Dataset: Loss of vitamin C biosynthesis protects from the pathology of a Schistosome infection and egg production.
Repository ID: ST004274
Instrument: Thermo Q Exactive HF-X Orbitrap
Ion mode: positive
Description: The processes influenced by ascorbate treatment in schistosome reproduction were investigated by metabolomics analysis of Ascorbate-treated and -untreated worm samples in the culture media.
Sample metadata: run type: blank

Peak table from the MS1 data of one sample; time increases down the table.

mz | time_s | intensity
168.068 | 460 | 6.3e4
147.044 | 462 | 9.6e5
359.090 | 462 | 4.0e5
210.997 | 462 | 2.5e5
372.100 | 462 | 2.3e5
144.065 | 462 | 1.9e5
136.087 | 462 | 1.8e5
225.385 | 462 | 1.7e5
248.998 | 462 | 1.4e5
100.075 | 462 | 1.3e5
199.039 | 462 | 1.0e5
108.044 | 462 | 8.5e4
98.060 | 462 | 8.2e4
213.094 | 462 | 8.1e4
206.066 | 462 | 6.7e4
664.457 | 462 | 6.2e4
129.102 | 462 | 6.2e4
165.050 | 463 | 6.6e5
91.054 | 463 | 3.5e5
147.061 | 463 | 1.9e5
72.044 | 463 | 1.7e5
147.547 | 463 | 1.1e5
157.133 | 463 | 8.1e4
123.085 | 463 | 7.6e4
297.081 | 463 | 7.3e4
139.050 | 463 | 7.0e4
258.144 | 464 | 1.5e5
148.074 | 464 | 1.2e5
148.060 | 465 | 4.3e5
239.148 | 465 | 8.9e4
144.982 | 467 | 9.8e5
87.044 | 467 | 1.4e5
118.064 | 467 | 6.5e4
122.106 | 468 | 7.3e4
98.919 | 468 | 4.5e4
297.159 | 468 | 3.6e4
192.998 | 470 | 1.2e5
181.097 | 470 | 5.2e4
356.068 | 470 | 4.3e4
172.133 | 470 | 3.8e4
278.902 | 470 | 3.6e4
177.024 | 471 | 2.0e5
203.113 | 471 | 1.2e5
118.084 | 471 | 1.0e5
132.065 | 471 | 8.4e4
147.110 | 471 | 7.8e4
190.050 | 471 | 7.0e4
105.074 | 471 | 6.7e4
209.153 | 471 | 4.2e4
87.055 | 472 | 1.9e5
212.089 | 472 | 1.1e5
155.042 | 472 | 9.4e4
624.234 | 472 | 8.1e4
287.938 | 472 | 5.3e4
145.097 | 472 | 4.1e4
774.270 | 472 | 3.9e4
118.061 | 473 | 1.7e5
195.122 | 473 | 1.1e5
210.133 | 473 | 6.3e4
606.366 | 473 | 6.1e4
518.316 | 473 | 5.6e4
188.091 | 473 | 4.7e4
604.353 | 473 | 4.6e4
397.293 | 473 | 4.6e4
151.086 | 473 | 4.2e4
252.108 | 473 | 3.6e4
146.980 | 474 | 5.0e5
276.166 | 474 | 2.1e5
207.998 | 474 | 1.4e5
405.189 | 474 | 5.9e4
235.912 | 474 | 5.7e4
456.199 | 474 | 5.5e4
153.063 | 474 | 4.2e4
152.070 | 474 | 3.7e4
192.024 | 475 | 2.7e5
130.159 | 475 | 1.2e5
214.005 | 475 | 1.2e5
92.070 | 475 | 5.7e4
262.110 | 475 | 5.0e4
245.953 | 475 | 4.2e4
231.143 | 475 | 3.8e4
131.117 | 477 | 3.3e5
227.113 | 477 | 2.0e5
212.089 | 477 | 1.5e5
148.057 | 477 | 1.2e5
229.980 | 477 | 9.7e4
127.086 | 477 | 9.5e4
89.107 | 477 | 6.6e4
148.027 | 477 | 6.4e4
115.094 | 477 | 6.0e4
266.123 | 477 | 5.8e4
382.876 | 477 | 5.5e4
100.112 | 478 | 1.9e5
158.081 | 478 | 9.7e4
233.914 | 478 | 8.2e4
105.070 | 478 | 4.6e4
175.107 | 478 | 3.8e4
114.055 | 479 | 9.4e4
165.987 | 479 | 7.7e4
215.094 | 479 | 3.5e4
88.039 | 480 | 1.9e5
150.013 | 480 | 1.5e5
174.112 | 480 | 4.5e4
84.044 | 481 | 1.5e6
107.085 | 481 | 4.8e4
248.160 | 482 | 1.3e5
107.053 | 482 | 6.5e4
198.084 | 484 | 7.8e4
347.093 | 484 | 4.4e4
176.103 | 485 | 1.1e6
125.071 | 485 | 7.2e5
159.076 | 485 | 7.0e5
113.071 | 485 | 3.5e5
246.155 | 485 | 1.1e5
88.021 | 485 | 8.7e4
164.091 | 485 | 7.2e4
111.044 | 485 | 6.0e4
249.123 | 485 | 5.7e4
129.069 | 485 | 4.3e4
318.299 | 485 | 4.0e4
88.060 | 485 | 3.8e4
117.074 | 485 | 3.5e4
405.198 | 486 | 1.4e5
333.168 | 486 | 1.1e5
184.073 | 486 | 1.1e5
165.065 | 486 | 5.8e4
300.472 | 486 | 4.9e4
83.074 | 486 | 4.1e4
351.098 | 486 | 3.5e4
201.086 | 487 | 1.5e5
190.107 | 487 | 7.2e4
120.081 | 487 | 5.2e4
134.081 | 487 | 4.2e4
110.060 | 488 | 1.1e5
189.073 | 488 | 1.1e5
421.172 | 488 | 9.6e4
178.008 | 488 | 7.3e4
200.058 | 488 | 6.1e4
87.092 | 488 | 5.3e4
193.982 | 488 | 5.0e4
153.064 | 488 | 4.2e4
163.075 | 488 | 3.7e4
365.104 | 489 | 1.0e6
360.149 | 489 | 2.8e5
205.082 | 489 | 1.8e5
118.088 | 489 | 1.7e5
218.149 | 489 | 1.6e5
387.086 | 489 | 1.5e5
259.092 | 489 | 9.8e4
423.062 | 489 | 9.6e4
403.060 | 489 | 8.9e4
439.036 | 489 | 8.7e4
193.133 | 489 | 8.3e4
214.099 | 489 | 6.6e4
456.199 | 489 | 6.6e4
388.253 | 489 | 4.4e4
150.058 | 489 | 4.3e4
119.126 | 489 | 3.9e4
93.070 | 489 | 3.8e4
381.078 | 490 | 2.8e5
212.101 | 490 | 2.0e5
270.147 | 490 | 1.1e5
576.191 | 490 | 9.3e4
194.084 | 490 | 8.3e4
320.873 | 490 | 7.4e4
209.153 | 490 | 5.9e4
209.013 | 490 | 4.4e4
400.886 | 490 | 4.3e4
617.178 | 490 | 3.6e4
250.050 | 492 | 7.3e5
212.037 | 492 | 8.9e4
134.117 | 492 | 5.8e4
503.376 | 492 | 5.0e4
284.221 | 492 | 4.7e4
353.026 | 492 | 3.9e4
246.133 | 492 | 3.9e4
207.998 | 493 | 1.4e5
85.028 | 493 | 1.2e5
637.303 | 493 | 7.3e4
398.849 | 493 | 7.2e4
170.096 | 493 | 4.7e4
650.393 | 493 | 4.1e4
585.011 | 493 | 3.9e4
154.005 | 493 | 3.5e4
102.055 | 494 | 1.0e6
192.024 | 494 | 4.2e5
331.044 | 494 | 1.2e5
313.175 | 494 | 8.5e4
308.090 | 494 | 8.5e4
231.133 | 494 | 6.3e4
82.065 | 494 | 5.5e4
540.328 | 494 | 5.0e4
187.108 | 494 | 4.5e4
152.070 | 494 | 4.1e4
214.006 | 495 | 1.9e5
229.979 | 495 | 9.4e4
245.953 | 495 | 7.1e4
227.102 | 495 | 5.4e4
328.160 | 495 | 5.0e4
118.077 | 495 | 3.6e4
148.095 | 496 | 8.9e4
262.110 | 496 | 3.5e4
212.089 | 497 | 1.4e5
249.107 | 497 | 1.3e5
118.110 | 497 | 9.6e4
118.095 | 497 | 6.0e4
164.091 | 497 | 5.6e4
123.079 | 497 | 4.6e4
139.086 | 497 | 4.4e4
187.058 | 497 | 3.9e4
224.062 | 497 | 3.9e4
144.982 | 499 | 1.2e6
195.122 | 500 | 9.5e4
286.150 | 500 | 4.9e4
139.123 | 500 | 4.2e4
774.270 | 500 | 4.1e4
225.195 | 500 | 3.5e4
72.081 | 501 | 9.8e4
168.068 | 501 | 5.1e4
231.097 | 501 | 4.8e4
604.351 | 501 | 4.5e4
178.008 | 502 | 1.3e5
262.150 | 502 | 8.7e4
193.982 | 502 | 7.6e4
215.964 | 502 | 6.8e4
289.161 | 502 | 4.9e4
134.044 | 503 | 1.3e6
89.071 | 503 | 1.7e5
118.064 | 503 | 8.2e4
188.092 | 503 | 5.7e4
138.055 | 503 | 5.6e4
147.112 | 503 | 5.1e4
278.902 | 503 | 4.5e4
100.039 | 503 | 4.3e4
126.074 | 503 | 4.2e4
174.112 | 503 | 4.2e4
144.982 | 504 | 1.3e6
128.081 | 504 | 1.3e5
199.990 | 504 | 6.7e4
241.154 | 504 | 4.3e4
207.124 | 504 | 4.1e4
83.046 | 504 | 4.0e4
304.898 | 505 | 9.2e4
259.091 | 505 | 7.5e4
112.075 | 505 | 7.0e4
168.068 | 505 | 5.9e4
347.334 | 505 | 5.1e4
606.869 | 505 | 4.8e4
276.118 | 507 | 2.3e5
201.086 | 507 | 1.4e5
303.177 | 507 | 8.6e4
261.155 | 507 | 5.6e4
258.108 | 507 | 5.0e4
154.086 | 507 | 4.1e4
124.087 | 508 | 3.8e5
72.081 | 508 | 3.6e5
225.383 | 508 | 5.7e4
160.096 | 508 | 4.6e4
139.987 | 508 | 4.3e4
210.112 | 508 | 3.5e4
353.026 | 509 | 2.9e5
205.081 | 509 | 2.2e5
242.077 | 509 | 1.7e5
369.000 | 509 | 9.0e4
120.081 | 509 | 4.5e4
234.144 | 509 | 4.5e4
112.039 | 509 | 4.3e4
331.044 | 510 | 1.3e6
372.070 | 510 | 2.4e5
136.086 | 510 | 1.2e5
375.008 | 510 | 9.6e4
390.982 | 510 | 6.1e4
275.170 | 510 | 5.1e4
105.070 | 510 | 4.7e4
231.143 | 510 | 4.2e4
584.354 | 510 | 4.2e4
298.100 | 510 | 4.0e4
241.030 | 511 | 4.6e5
328.160 | 511 | 4.0e4
219.097 | 512 | 2.7e5
285.118 | 512 | 1.3e5
263.012 | 512 | 7.3e4
90.093 | 512 | 5.9e4
496.302 | 512 | 5.6e4
90.107 | 512 | 4.5e4
92.057 | 512 | 4.0e4
231.097 | 512 | 3.6e4
99.055 | 514 | 3.0e5
372.102 | 514 | 7.3e4
225.042 | 514 | 5.5e4
293.097 | 514 | 5.5e4
382.876 | 514 | 5.0e4
278.902 | 514 | 4.7e4
351.098 | 514 | 3.9e4
249.107 | 515 | 1.4e5
182.031 | 515 | 4.4e4
168.123 | 515 | 4.0e4
300.470 | 515 | 3.8e4
315.066 | 516 | 7.5e4
119.126 | 516 | 3.8e4
239.105 | 517 | 3.0e5
226.971 | 517 | 1.4e5
316.211 | 517 | 8.5e4
244.190 | 517 | 5.0e4
251.054 | 517 | 4.9e4
257.074 | 517 | 3.9e4
248.953 | 518 | 1.0e5
430.087 | 518 | 8.2e4
232.979 | 518 | 8.1e4
262.139 | 518 | 7.3e4
355.010 | 518 | 7.2e4
204.134 | 518 | 6.1e4
245.076 | 518 | 5.5e4
230.247 | 518 | 5.1e4
235.092 | 519 | 2.0e5
212.101 | 519 | 1.7e5
143.081 | 519 | 1.0e5
217.081 | 519 | 9.8e4
83.062 | 519 | 7.3e4
94.045 | 519 | 6.6e4
235.080 | 519 | 6.4e4
153.064 | 519 | 5.9e4
235.912 | 519 | 5.5e4
308.185 | 519 | 5.2e4
139.123 | 519 | 4.3e4
173.092 | 519 | 4.2e4
186.034 | 521 | 9.8e4
118.110 | 521 | 9.7e4
122.106 | 521 | 7.8e4
242.945 | 521 | 5.7e4
95.077 | 521 | 5.0e4
430.242 | 521 | 4.8e4
170.095 | 521 | 4.7e4
518.315 | 521 | 4.4e4
465.143 | 521 | 4.0e4
83.074 | 521 | 3.7e4
167.034 | 522 | 4.5e4
149.023 | 523 | 5.3e5
124.087 | 523 | 4.6e5
276.118 | 523 | 2.4e5
300.058 | 523 | 5.1e4
606.368 | 523 | 4.7e4
178.086 | 523 | 4.0e4
284.084 | 524 | 6.5e4
140.002 | 524 | 5.9e4
258.108 | 524 | 5.5e4
503.375 | 524 | 4.5e4
75.055 | 524 | 3.8e4
104.107 | 525 | 3.6e5
262.103 | 525 | 2.0e5
239.105 | 525 | 2.0e5
232.140 | 525 | 1.7e5
349.017 | 525 | 8.2e4
167.081 | 525 | 7.5e4
165.113 | 525 | 5.3e4
210.997 | 526 | 3.8e5
242.076 | 526 | 2.0e5
350.014 | 526 | 1.9e5
304.160 | 526 | 1.2e5
276.155 | 526 | 1.0e5
433.330 | 526 | 5.0e4
584.856 | 526 | 3.8e4
118.065 | 527 | 7.7e4
547.401 | 527 | 5.0e4
102.034 | 527 | 4.2e4
227.175 | 527 | 4.2e4
212.038 | 529 | 7.5e4
213.093 | 529 | 4.4e4
396.841 | 529 | 3.6e4
351.012 | 529 | 3.5e4
376.170 | 530 | 6.4e4
262.110 | 530 | 3.8e4
122.085 | 530 | 3.7e4
124.087 | 531 | 3.4e5
346.008 | 531 | 5.2e4
145.097 | 531 | 5.1e4
472.273 | 532 | 4.2e4
184.919 | 532 | 3.9e4
264.927 | 532 | 3.6e4
212.089 | 533 | 1.1e5
266.114 | 533 | 5.5e4
123.079 | 533 | 4.7e4
159.076 | 533 | 4.6e4
432.279 | 533 | 4.3e4
156.990 | 533 | 3.6e4
256.175 | 534 | 3.9e4
153.065 | 534 | 3.5e4
263.204 | 536 | 4.2e4
235.092 | 537 | 1.9e5
212.101 | 537 | 1.5e5
355.010 | 537 | 1.5e5
459.349 | 537 | 5.5e4
83.062 | 537 | 4.5e4
359.006 | 537 | 4.2e4
357.007 | 538 | 1.0e5
118.065 | 538 | 6.8e4
284.084 | 538 | 6.5e4
448.116 | 538 | 4.5e4
372.104 | 539 | 5.2e4
249.123 | 539 | 4.1e4
